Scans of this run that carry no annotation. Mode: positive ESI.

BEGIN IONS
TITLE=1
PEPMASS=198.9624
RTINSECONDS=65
70.904 311
96.022 324
116.977 337
118.964 311
120.953 357
122.948 318
138.949 999
156.959 539
174.974 331
176.981 480
END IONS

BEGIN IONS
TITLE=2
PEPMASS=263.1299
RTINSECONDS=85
114.956 441
138.967 396
139.891 387
173.058 414
196.940 369
197.938 396
198.932 711
216.948 999
241.883 342
245.176 459
END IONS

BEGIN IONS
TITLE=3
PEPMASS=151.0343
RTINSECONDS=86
100.950 423
116.932 500
134.937 999
END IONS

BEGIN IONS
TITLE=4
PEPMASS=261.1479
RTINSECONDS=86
120.078 515
131.081 400
146.929 505
160.072 536
190.955 515
198.928 999
204.924 421
224.939 526
227.060 400
234.953 852
END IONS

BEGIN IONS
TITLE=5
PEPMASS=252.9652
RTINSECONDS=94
120.081 500
136.924 517
148.946 448
176.907 740
179.069 396
190.920 491
198.925 629
216.966 396
218.944 413
234.951 999
END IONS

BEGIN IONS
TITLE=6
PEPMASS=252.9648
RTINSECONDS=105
133.048 412
182.935 532
183.933 385
198.928 999
199.935 495
205.865 394
214.921 550
216.932 559
234.952 752
236.944 458
END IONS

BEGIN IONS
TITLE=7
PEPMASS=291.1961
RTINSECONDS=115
97.076 659
122.021 702
140.107 461
142.126 472
146.119 626
204.144 516
206.980 999
209.041 483
214.027 439
234.950 615
END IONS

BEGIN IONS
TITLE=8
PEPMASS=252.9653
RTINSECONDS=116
148.955 348
168.981 325
183.943 416
183.984 325
198.924 999
201.925 325
211.917 333
216.937 659
234.951 477
235.946 553
END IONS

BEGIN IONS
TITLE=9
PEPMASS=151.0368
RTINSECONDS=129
106.064 384
116.928 999
118.908 163
134.945 538
135.933 432
END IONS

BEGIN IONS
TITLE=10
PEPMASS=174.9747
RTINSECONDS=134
88.938 309
116.978 309
117.983 303
133.982 291
138.952 999
140.957 280
156.964 535
158.971 482
164.982 291
174.971 939
END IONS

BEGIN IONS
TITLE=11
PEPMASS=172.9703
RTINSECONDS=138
116.930 276
116.977 316
120.959 270
130.940 281
134.944 787
138.949 672
142.977 327
155.969 276
156.961 999
169.008 299
END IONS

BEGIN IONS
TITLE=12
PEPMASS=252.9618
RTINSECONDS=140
122.952 217
130.064 221
174.893 226
198.929 999
199.931 434
200.925 226
216.941 452
218.923 226
234.949 429
236.953 226
END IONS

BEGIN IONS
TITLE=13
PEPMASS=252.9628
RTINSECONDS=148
132.090 196
134.942 201
138.963 252
170.010 221
177.898 196
198.928 587
216.940 355
218.940 196
234.951 999
235.947 196
END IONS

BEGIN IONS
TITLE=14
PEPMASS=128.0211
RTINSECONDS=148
92.448 91
116.931 999
END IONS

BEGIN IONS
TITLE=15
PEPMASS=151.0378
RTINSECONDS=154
116.931 999
121.939 552
121.994 62
134.943 427
137.969 333
END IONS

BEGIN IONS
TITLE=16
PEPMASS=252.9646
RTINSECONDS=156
146.912 383
154.931 300
198.926 999
200.929 346
204.906 300
205.902 338
216.936 488
234.951 488
235.952 360
252.966 293
END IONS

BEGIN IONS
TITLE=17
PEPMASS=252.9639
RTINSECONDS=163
93.069 463
173.915 442
196.926 442
198.922 841
199.930 558
200.946 568
216.936 999
218.929 431
224.910 484
242.934 452
END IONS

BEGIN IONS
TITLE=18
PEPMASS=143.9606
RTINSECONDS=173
90.093 53
97.957 978
115.966 999
116.969 379
123.010 284
134.944 673
END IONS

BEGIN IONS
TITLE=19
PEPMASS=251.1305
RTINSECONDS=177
105.069 407
160.924 416
170.961 486
182.927 389
193.906 451
198.923 389
216.943 999
232.922 469
234.947 371
239.934 539
END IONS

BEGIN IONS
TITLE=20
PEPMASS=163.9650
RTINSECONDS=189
55.944 845
98.960 999
134.097 410
134.940 973
END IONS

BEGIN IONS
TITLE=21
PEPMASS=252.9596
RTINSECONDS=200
116.071 330
128.959 307
163.908 369
186.925 377
196.914 307
198.927 999
211.900 323
216.938 630
234.949 522
252.963 323
END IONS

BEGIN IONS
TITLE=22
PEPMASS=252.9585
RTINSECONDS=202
148.987 331
149.176 298
165.904 298
178.930 298
184.011 364
198.930 999
199.928 470
200.936 311
216.939 701
234.953 549
END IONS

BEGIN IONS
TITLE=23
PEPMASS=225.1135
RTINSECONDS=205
120.951 342
134.942 154
136.010 188
138.962 999
152.929 215
165.935 161
166.954 258
174.980 234
179.973 188
201.943 192
END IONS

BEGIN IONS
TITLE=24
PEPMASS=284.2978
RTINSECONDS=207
104.052 378
105.071 388
107.082 417
149.133 398
162.020 485
166.069 999
199.054 456
203.925 582
204.019 456
262.911 437
END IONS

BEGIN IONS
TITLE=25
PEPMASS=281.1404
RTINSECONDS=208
120.085 251
125.049 236
133.064 205
166.074 999
167.072 241
167.892 205
167.920 261
187.059 246
208.929 230
247.059 241
END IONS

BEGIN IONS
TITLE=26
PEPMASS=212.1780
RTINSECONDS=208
109.102 192
110.071 192
124.969 205
126.124 218
143.993 209
145.956 201
151.993 240
152.143 999
167.026 218
170.148 196
END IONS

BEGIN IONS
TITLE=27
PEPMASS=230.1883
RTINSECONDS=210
91.055 407
110.098 902
122.968 417
122.981 543
123.081 485
130.065 466
152.141 999
184.047 534
186.148 427
190.887 427
END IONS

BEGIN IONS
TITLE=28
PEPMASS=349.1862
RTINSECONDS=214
137.073 212
154.907 255
157.022 225
169.995 208
195.106 203
233.932 208
246.896 216
266.970 221
268.921 216
349.186 999
END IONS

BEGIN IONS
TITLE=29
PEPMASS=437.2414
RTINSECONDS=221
211.104 104
257.069 108
262.043 96
267.152 115
278.916 108
319.911 102
328.982 106
337.210 106
362.848 98
437.237 999
END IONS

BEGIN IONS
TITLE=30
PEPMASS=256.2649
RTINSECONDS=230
95.089 522
118.923 533
139.994 621
156.073 500
168.974 566
171.110 999
173.915 555
182.933 533
200.914 522
222.950 511
END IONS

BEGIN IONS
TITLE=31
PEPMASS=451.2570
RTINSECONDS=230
101.070 795
138.056 728
143.118 779
171.092 745
188.089 728
288.859 829
297.337 999
312.184 847
361.947 813
403.111 847
END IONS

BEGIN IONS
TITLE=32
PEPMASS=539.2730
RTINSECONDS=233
164.921 848
186.093 792
214.131 848
215.136 848
256.948 980
283.174 810
284.908 905
330.978 999
393.304 848
485.923 848
END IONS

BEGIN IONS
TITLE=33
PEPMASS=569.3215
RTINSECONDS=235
90.094 603
125.069 730
136.075 650
167.149 856
212.065 619
342.202 603
344.168 856
418.191 698
430.000 999
557.263 698
END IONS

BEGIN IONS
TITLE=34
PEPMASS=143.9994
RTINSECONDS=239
90.056 533
91.060 599
117.060 999
118.063 389
120.943 466
132.963 466
END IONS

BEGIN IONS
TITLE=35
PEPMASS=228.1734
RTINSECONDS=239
110.100 240
120.952 291
138.981 268
154.131 342
168.141 999
169.127 325
171.019 251
187.151 240
203.933 285
219.875 251
END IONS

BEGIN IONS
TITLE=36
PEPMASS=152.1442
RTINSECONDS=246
104.124 44
110.050 333
111.067 394
113.913 350
116.931 999
134.944 342
138.107 350
END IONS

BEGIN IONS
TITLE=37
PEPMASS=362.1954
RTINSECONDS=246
133.080 922
134.097 942
183.147 903
242.125 999
270.009 960
277.064 903
313.116 960
322.398 942
329.881 922
352.897 922
END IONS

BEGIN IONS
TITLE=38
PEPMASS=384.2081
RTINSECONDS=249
156.138 161
170.154 123
178.118 217
183.151 161
196.044 110
205.129 999
212.175 123
280.877 89
325.241 100
334.375 88
END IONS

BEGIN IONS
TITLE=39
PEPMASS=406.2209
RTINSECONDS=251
130.046 351
212.187 455
279.936 388
293.921 448
329.989 380
360.322 440
403.201 395
403.741 485
404.221 425
406.222 999
END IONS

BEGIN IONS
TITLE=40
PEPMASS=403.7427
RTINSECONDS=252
113.115 813
173.089 863
219.193 762
252.073 796
307.163 813
309.778 999
347.992 796
369.172 914
371.056 830
374.873 762
END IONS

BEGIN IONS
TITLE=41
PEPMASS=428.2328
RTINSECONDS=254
217.133 387
297.893 379
309.873 379
330.887 427
339.358 387
352.896 500
372.012 403
384.172 387
386.137 443
428.232 999
END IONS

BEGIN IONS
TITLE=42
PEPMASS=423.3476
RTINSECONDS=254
167.157 367
170.155 710
209.119 398
212.171 999
221.122 343
264.135 343
341.882 375
359.862 375
376.826 375
421.237 351
END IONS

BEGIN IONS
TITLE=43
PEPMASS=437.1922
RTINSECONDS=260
128.970 440
157.072 394
262.923 403
271.893 486
287.176 431
316.917 403
325.827 477
362.435 541
402.867 440
437.197 999
END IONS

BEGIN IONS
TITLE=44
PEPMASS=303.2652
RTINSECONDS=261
104.062 430
114.058 541
148.062 523
155.911 467
182.978 439
208.173 392
218.994 392
226.180 999
244.948 439
276.067 439
END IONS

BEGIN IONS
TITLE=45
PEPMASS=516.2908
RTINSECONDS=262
177.113 999
188.100 859
210.119 807
255.174 877
348.126 859
350.090 947
385.273 929
453.983 894
455.295 824
490.677 859
END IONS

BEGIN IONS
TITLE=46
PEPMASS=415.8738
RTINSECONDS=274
289.891 257
291.893 450
292.893 162
353.788 271
355.785 642
357.781 580
358.784 248
368.812 152
370.811 999
372.806 762
END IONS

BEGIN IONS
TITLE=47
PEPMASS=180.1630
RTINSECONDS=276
61.055 474
77.936 379
96.941 525
110.071 439
111.105 508
128.024 422
134.104 465
138.102 999
161.096 388
178.161 465
END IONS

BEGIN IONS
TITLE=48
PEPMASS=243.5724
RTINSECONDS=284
116.954 291
121.105 291
140.148 999
159.989 327
166.933 291
177.000 285
182.935 309
186.099 321
201.926 303
212.063 345
END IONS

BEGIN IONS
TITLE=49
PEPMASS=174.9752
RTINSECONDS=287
94.896 427
106.963 416
109.987 593
119.064 395
120.039 385
121.953 510
128.959 520
138.950 468
156.961 999
160.075 479
END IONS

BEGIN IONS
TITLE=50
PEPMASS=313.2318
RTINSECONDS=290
140.001 533
144.067 566
156.103 511
158.080 577
188.113 566
212.142 511
255.196 588
264.125 511
268.203 999
296.198 822
END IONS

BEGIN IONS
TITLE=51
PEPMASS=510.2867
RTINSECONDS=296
112.072 355
235.145 355
255.174 348
310.207 369
382.835 348
383.876 398
423.299 348
443.917 355
508.337 398
510.280 999
END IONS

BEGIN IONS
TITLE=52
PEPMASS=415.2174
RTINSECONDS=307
119.086 999
135.080 420
140.137 420
163.027 529
199.093 428
288.155 420
290.114 470
293.225 420
354.854 428
395.077 411
END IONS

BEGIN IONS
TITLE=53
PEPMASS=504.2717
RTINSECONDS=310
209.133 59
230.112 63
322.233 54
357.205 52
372.123 50
437.173 50
466.210 55
486.247 109
495.773 55
504.265 999
END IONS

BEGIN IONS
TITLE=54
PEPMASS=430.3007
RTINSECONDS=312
135.084 430
157.100 436
158.081 784
199.145 436
209.130 746
227.175 538
296.240 512
319.244 999
337.251 500
412.283 600
END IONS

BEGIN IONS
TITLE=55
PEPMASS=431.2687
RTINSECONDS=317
135.083 999
136.096 450
190.136 509
254.145 431
262.894 480
267.116 450
289.048 431
350.973 431
371.440 539
431.264 862
END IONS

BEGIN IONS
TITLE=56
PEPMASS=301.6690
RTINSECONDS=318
137.112 434
189.086 712
201.076 999
204.173 827
205.086 459
238.118 500
242.930 688
279.098 467
283.074 524
284.088 532
END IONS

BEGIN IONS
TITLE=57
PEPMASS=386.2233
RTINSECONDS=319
147.078 338
160.082 338
183.069 911
194.106 385
201.077 837
219.090 999
225.196 317
237.100 493
266.063 317
346.203 331
END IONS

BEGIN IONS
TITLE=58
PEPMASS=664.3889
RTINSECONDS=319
218.063 109
273.194 121
399.216 113
437.191 999
438.191 222
466.245 118
513.334 111
517.369 121
546.648 128
633.167 116
END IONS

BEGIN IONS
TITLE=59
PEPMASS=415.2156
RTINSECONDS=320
107.088 229
119.086 999
135.079 240
201.081 220
236.166 165
237.094 229
291.147 181
315.279 137
323.968 162
364.161 162
END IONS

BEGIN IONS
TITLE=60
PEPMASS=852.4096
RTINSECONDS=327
161.177 344
389.214 448
437.190 999
438.205 431
439.179 336
459.767 456
543.888 336
662.751 379
704.273 327
705.314 396
END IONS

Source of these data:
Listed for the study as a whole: Acropora, Porites
Instrument: maXis
Run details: extract: 70% methanol; health: black reef (iron enriched); method: maXis qTOF positive mode; material: coral or algae tissue disc
Title: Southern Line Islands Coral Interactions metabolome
